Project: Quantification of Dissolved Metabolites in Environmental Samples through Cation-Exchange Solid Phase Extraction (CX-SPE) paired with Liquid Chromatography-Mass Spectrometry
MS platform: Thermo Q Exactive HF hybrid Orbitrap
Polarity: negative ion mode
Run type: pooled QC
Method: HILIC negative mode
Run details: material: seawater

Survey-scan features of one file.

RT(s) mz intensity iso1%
656 118.050 8.5e4 -
656 212.131 7.3e4 -
656 257.013 6.4e4 -
656 94.996 6.0e4 -
656 176.057 5.3e4 -
657 560.876 5.4e4 -
657 170.046 4.6e4 -
658 66.009 2.5e5 -
658 69.008 1.1e5 -
658 164.046 9.3e4 -
658 140.046 8.7e4 -
658 135.067 8.1e4 -
658 94.004 6.3e4 -
658 94.040 5.5e4 -
658 79.029 5.1e4 -
658 177.041 5.1e4 -
658 121.059 4.9e4 -
659 78.973 7.0e4 -
660 84.044 6.9e4 -
660 167.053 5.5e4 -
660 233.924 1.7e5 -
663 141.000 1.4e5 -
663 157.011 5.7e4 -
663 95.028 4.6e4 -
663 124.001 4.3e4 -
664 61.017 3.3e5 -
664 200.986 2.1e5 -
664 61.115 1.7e5 -
664 174.961 9.2e4 -
664 215.997 8.5e4 -
664 61.027 8.0e4 -
664 211.912 6.6e4 -
664 94.931 5.6e4 -
665 94.962 5.7e4 -
666 114.935 1.3e5 -
667 124.051 2.6e5 -
667 198.078 2.1e5 -
667 134.071 1.4e5 -
667 184.062 1.4e5 -
667 225.089 1.3e5 -
667 158.046 1.1e5 -
667 84.019 8.8e4 -
667 139.050 8.2e4 -
667 200.057 8.2e4 -
667 61.998 7.7e4 -
667 151.062 7.3e4 -
667 154.959 6.3e4 -
667 255.100 6.2e4 -
667 224.094 5.2e4 -
667 135.019 5.1e4 -
667 241.084 4.7e4 -
667 132.019 4.2e4 -
667 229.084 4.1e4 -
667 115.029 4.1e4 -
667 226.073 4.0e4 -
668 254.698 6.4e4 -
669 61.001 2.4e5 -
669 61.017 1.6e5 -
670 61.116 1.7e5 -
670 146.045 1.3e5 -
670 158.035 3.9e4 -
671 194.906 2.8e5 -
671 310.902 1.6e5 -
671 194.939 1.6e5 -
671 156.943 1.6e5 -
671 292.892 1.5e5 -
671 191.493 1.2e5 -
671 191.989 8.8e4 -
671 267.072 7.6e4 -
671 94.963 5.7e4 -
671 92.032 5.1e4 -
671 111.936 4.0e4 -
672 134.972 7.0e4 -
672 195.905 5.9e4 -
672 268.902 4.0e4 -
673 78.966 2.8e5 -
673 212.017 6.8e4 -
673 205.073 4.5e4 -
673 382.990 4.4e4 -
673 256.096 3.9e4 -
674 96.984 2.7e5 -
674 141.000 1.5e5 -
674 318.096 5.4e4 -
675 61.002 1.4e5 -
675 146.045 1.4e5 -
675 88.039 1.0e5 -
675 199.007 4.0e4 -
676 104.034 2.5e5 -
676 171.006 8.7e4 -
677 114.935 1.2e5 -
677 227.021 4.9e4 -
679 157.061 8.2e4 -
679 167.053 5.0e4 -
679 125.017 4.8e4 -
679 113.023 4.8e4 -
680 155.946 2.4e5 -
680 346.056 6.8e4 -
680 212.131 6.5e4 -
680 94.997 6.1e4 -
681 95.984 4.3e4 -
682 353.060 4.8e4 -
683 350.044 5.9e4 -
684 373.023 1.0e5 -
684 61.027 8.7e4 -
684 136.936 7.4e4 -
684 139.031 5.2e4 -
686 61.998 7.4e4 -
688 61.001 2.0e5 -
688 215.068 4.8e4 -
690 176.057 4.1e4 -
690 229.084 4.1e4 -
692 122.967 2.7e5 -
692 172.062 1.5e5 -
692 133.040 1.2e5 -
692 210.078 1.2e5 -
692 156.056 9.1e4 -
692 174.067 8.2e4 -
692 196.062 6.6e4 -
692 169.051 6.1e4 -
692 125.899 5.6e4 -
692 205.073 5.4e4 -
692 155.035 5.3e4 -
692 84.044 4.4e4 -
692 132.019 4.2e4 -
692 226.073 4.2e4 -
692 240.089 4.2e4 -
692 215.093 4.1e4 -
692 182.047 4.0e4 -
692 218.105 4.0e4 -
693 114.935 8.3e4 -
695 147.055 3.9e4 -
697 145.967 4.6e4 -
699 152.001 4.3e4 -
702 241.084 4.5e4 -
702 94.040 4.3e4 -
703 146.045 2.4e5 -
703 66.009 2.3e5 -
703 138.022 1.6e5 -
703 125.035 1.2e5 -
703 128.034 1.1e5 -
703 84.019 8.4e4 -
703 94.004 5.2e4 -
703 227.020 5.2e4 -
703 79.029 5.2e4 -
703 93.017 4.7e4 -
703 116.034 4.1e4 -
704 61.017 3.4e5 -
704 141.000 1.4e5 -
704 114.935 9.9e4 -
704 76.987 8.1e4 -
704 212.236 6.4e4 -
704 199.073 4.9e4 -
704 95.060 4.5e4 -
704 188.093 4.4e4 -
704 122.071 4.1e4 -
705 82.960 4.7e4 -
706 188.056 3.2e5 11
706 122.035 2.8e5 -
706 90.009 2.2e5 -
706 121.040 1.6e5 -
706 116.024 1.2e5 -
706 119.060 1.2e5 -
706 89.013 1.1e5 -
706 228.089 8.7e4 -
706 230.021 8.0e4 -
706 112.039 6.7e4 -
706 243.100 6.5e4 -
706 230.105 6.1e4 -
706 237.089 5.5e4 -
706 205.073 5.5e4 -
706 199.062 5.4e4 -
706 117.045 5.2e4 -
706 211.073 5.2e4 -
706 94.996 5.0e4 -
706 115.050 4.7e4 -
706 121.059 4.4e4 -
706 255.100 4.3e4 -
706 267.072 4.3e4 -
706 252.100 4.1e4 -
706 93.045 4.1e4 -
706 141.066 4.0e4 -
706 172.051 4.0e4 -
707 120.019 8.1e4 -
707 76.003 7.0e4 -
707 217.072 4.7e4 -
707 148.062 4.6e4 -
707 158.035 4.4e4 -
707 162.030 4.0e4 -
709 111.970 1.9e5 -
709 61.027 8.1e4 -
709 184.019 5.1e4 -
710 341.109 2.8e5 17
710 114.935 9.3e4 -
710 377.086 5.4e4 -
711 114.004 1.4e5 -
711 212.132 7.5e4 -
711 272.883 5.7e4 -
711 117.091 3.9e4 -
712 144.975 1.1e5 -
712 364.889 4.5e4 -
713 202.073 1.0e5 -
713 138.940 4.4e4 -
714 121.028 2.5e5 -
715 61.004 4.2e4 -
717 174.088 1.5e5 -
717 131.082 1.4e5 -
718 61.017 1.2e5 -
720 157.011 5.7e4 -
720 215.068 4.2e4 -
721 132.029 2.8e5 -
721 188.093 4.3e4 -
721 227.105 3.9e4 -
722 61.036 8.1e4 -
722 156.951 4.6e4 -
722 92.927 4.2e4 -
723 227.015 5.4e4 -
724 226.073 4.3e4 -
725 94.962 5.0e4 -
726 234.932 7.2e4 -
726 322.886 7.2e4 -
726 212.017 7.1e4 -
727 61.116 1.6e5 -
727 227.016 5.2e4 -
727 329.124 4.8e4 -
728 95.984 4.5e4 -
729 114.935 1.1e5 -
729 300.904 6.0e4 -
730 94.997 4.6e4 -
731 199.018 1.3e5 -
731 245.972 4.8e4 -
732 78.958 4.7e4 -
733 61.017 1.8e5 -
734 343.995 3.3e5 11
734 181.014 1.2e5 -
734 159.029 9.0e4 -
734 193.014 5.2e4 -
734 189.040 4.8e4 -
734 211.912 4.6e4 -
734 271.105 4.5e4 -
735 315.042 4.8e4 -
735 76.003 4.4e4 -
738 246.930 4.8e4 -
738 143.070 4.0e4 -
739 114.935 9.5e4 -
739 125.899 6.9e4 -
739 169.051 5.1e4 -
739 94.963 4.5e4 -
740 122.035 2.6e5 -
740 139.006 1.3e5 -
740 351.998 6.1e4 -
740 174.040 5.1e4 -
740 256.914 5.0e4 -
740 137.046 4.5e4 -
740 148.062 4.3e4 -
740 229.084 4.0e4 -
741 80.011 2.4e5 -
741 377.983 5.6e4 -
741 78.973 4.1e4 -
742 74.993 1.3e5 -
742 156.029 9.6e4 -
742 216.921 6.1e4 -
742 166.014 6.0e4 -
742 353.996 3.9e4 -
742 199.073 3.9e4 -
743 96.959 3.4e5 -
743 242.997 6.6e4 -
743 122.024 6.1e4 -
743 61.011 5.1e4 -
744 146.965 1.7e5 -
744 339.905 7.2e4 -
744 119.946 6.5e4 -
744 157.011 6.1e4 -
744 558.064 5.1e4 -
745 171.006 6.4e4 -
745 76.987 4.7e4 -
746 141.000 1.4e5 -
747 95.984 4.1e4 -
748 96.959 3.4e5 -
748 177.040 7.4e4 -
749 61.027 6.1e4 -
750 196.062 8.4e4 -
750 176.046 5.8e4 -
750 132.019 4.7e4 -
750 215.093 4.2e4 -
751 212.132 6.5e4 -
751 116.034 4.1e4 -
751 182.047 4.1e4 -
751 235.121 4.0e4 -
752 147.029 3.3e5 -
753 61.017 2.2e5 -
755 122.035 2.3e5 -
755 117.045 6.2e4 -
755 242.105 4.1e4 -
756 104.024 6.9e4 -
756 175.024 6.5e4 -
757 114.935 9.9e4 -
757 94.004 6.6e4 -
757 347.004 3.9e4 -
758 99.008 1.0e5 -
758 61.027 6.9e4 -
758 134.046 4.3e4 -
759 416.145 3.3e5 -
759 341.109 2.1e5 16
759 391.123 1.5e5 -
759 102.026 1.2e5 -
759 481.096 8.8e4 -
759 399.155 6.2e4 -
759 212.019 6.1e4 -
759 388.123 5.2e4 -
760 192.998 8.4e4 -
760 170.009 7.0e4 -
760 351.143 5.5e4 -
760 151.051 5.2e4 -
760 374.128 5.1e4 -
760 415.142 5.0e4 -
760 129.018 5.0e4 -
760 145.983 4.7e4 -
760 503.078 4.3e4 -
761 61.001 2.1e5 -
761 120.037 1.2e5 -
761 397.113 8.2e4 -
761 227.011 5.3e4 -
761 143.025 4.4e4 -
761 232.990 4.2e4 -
761 94.962 4.0e4 -
762 167.996 1.6e5 -
762 302.534 4.1e4 -
763 61.017 2.6e5 -
763 606.075 7.9e4 -
763 212.236 4.5e4 -
767 122.035 2.2e5 -
770 79.029 4.2e4 -
771 122.035 2.6e5 -
771 145.013 2.2e5 -
771 61.027 7.5e4 -
771 223.073 4.6e4 -
773 227.013 4.3e4 -
774 182.009 7.2e4 -
775 204.913 9.3e4 -
775 416.843 4.7e4 -
776 144.975 1.3e5 -
776 90.970 9.7e4 -
776 300.904 4.3e4 -
778 118.951 4.0e4 -
779 136.942 1.0e5 -
779 114.935 9.2e4 -
780 322.886 5.5e4 -
780 191.019 4.0e4 -
781 188.939 2.7e5 -
781 212.019 6.4e4 -
781 125.899 6.0e4 -
781 92.927 4.3e4 -
783 61.115 1.5e5 -
784 61.001 2.6e5 -
784 157.011 6.5e4 -
784 110.939 4.7e4 -
785 76.987 5.7e4 -
785 94.040 4.9e4 -
785 135.019 4.0e4 -
786 141.000 1.3e5 -
786 400.868 1.2e5 -
786 114.935 1.0e5 -
788 122.035 3.2e5 8
788 294.904 2.4e5 -
788 89.013 1.3e5 -
788 158.046 9.0e4 -
788 142.040 8.4e4 -
788 268.925 8.3e4 -
788 199.062 5.1e4 -
788 241.085 4.6e4 -
788 149.054 4.4e4 -
788 132.039 4.0e4 -
789 259.023 6.5e4 -
789 82.960 4.0e4 -
791 61.017 2.1e5 -
791 139.006 1.2e5 -
792 61.017 1.2e5 -
792 211.912 5.5e4 -
792 115.014 4.1e4 -
793 122.035 3.1e5 -
793 93.008 1.8e5 -
793 99.019 1.7e5 -
793 108.019 1.6e5 -
793 176.057 4.1e4 -
794 160.062 7.7e4 -
794 213.984 5.3e4 -
795 334.897 1.9e5 -
795 163.024 7.4e4 -
795 61.027 7.0e4 -
796 121.029 2.1e5 -
797 155.988 6.1e4 -
797 228.981 6.0e4 -
797 157.011 4.8e4 -
797 227.009 4.6e4 -
798 61.116 1.4e5 -
798 350.870 4.9e4 -
799 181.014 9.0e4 -
799 180.926 4.6e4 -
800 115.003 2.0e5 -
800 139.006 1.2e5 -
